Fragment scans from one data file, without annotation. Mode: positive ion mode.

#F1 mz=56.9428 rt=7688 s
strong (>30%): 56.943
medium (5-30%): 40.017
weak (<5%): 41.038

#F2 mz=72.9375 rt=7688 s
strong (>30%): 72.937 55.935
medium (5-30%): 45.034 41.040

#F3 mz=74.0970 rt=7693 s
strong (>30%): 46.066 44.050
medium (5-30%): 74.097 45.058

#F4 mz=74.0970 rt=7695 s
strong (>30%): 46.066 44.050
medium (5-30%): 74.096 45.058

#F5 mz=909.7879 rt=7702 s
strong (>30%): 909.787
medium (5-30%): 46.065
weak (<5%): 855.772 749.664 627.534 625.511 606.553 605.548 564.500 468.380 325.267 201.063 167.143 131.083 121.101 47.068

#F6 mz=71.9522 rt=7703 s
strong (>30%): 71.951 55.957 44.050
medium (5-30%): 55.934 43.954 42.035
weak (<5%): 56.964 43.147 40.072

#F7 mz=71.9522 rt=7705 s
strong (>30%): 71.952
medium (5-30%): 57.058 56.051 55.957 44.050 42.034
weak (<5%): 55.934 40.066

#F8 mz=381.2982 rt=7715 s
strong (>30%): 381.297
medium (5-30%): 350.346 313.104 218.909 212.048 204.868 171.042 171.006 165.087 147.081 123.043 83.087 73.037 61.039
weak (<5%): 352.777 348.900 338.235 275.063 268.932 261.032 255.896 232.806 190.897 154.021 117.959 99.984 91.055 59.050

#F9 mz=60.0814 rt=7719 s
strong (>30%): 44.050
medium (5-30%): 60.081 45.058 43.019
weak (<5%): 43.028

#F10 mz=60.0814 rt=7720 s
strong (>30%): 44.050
medium (5-30%): 60.081 45.058 43.018
weak (<5%): 42.034

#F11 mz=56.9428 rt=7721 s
strong (>30%): 56.943
medium (5-30%): 41.025

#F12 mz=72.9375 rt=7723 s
strong (>30%): 72.937 55.935
medium (5-30%): 45.034 44.049
weak (<5%): 41.038

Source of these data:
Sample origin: Homo sapiens
Mass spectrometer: 6545 Q-TOF LC/MS
Sample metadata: dose: 05 uL injection
Study: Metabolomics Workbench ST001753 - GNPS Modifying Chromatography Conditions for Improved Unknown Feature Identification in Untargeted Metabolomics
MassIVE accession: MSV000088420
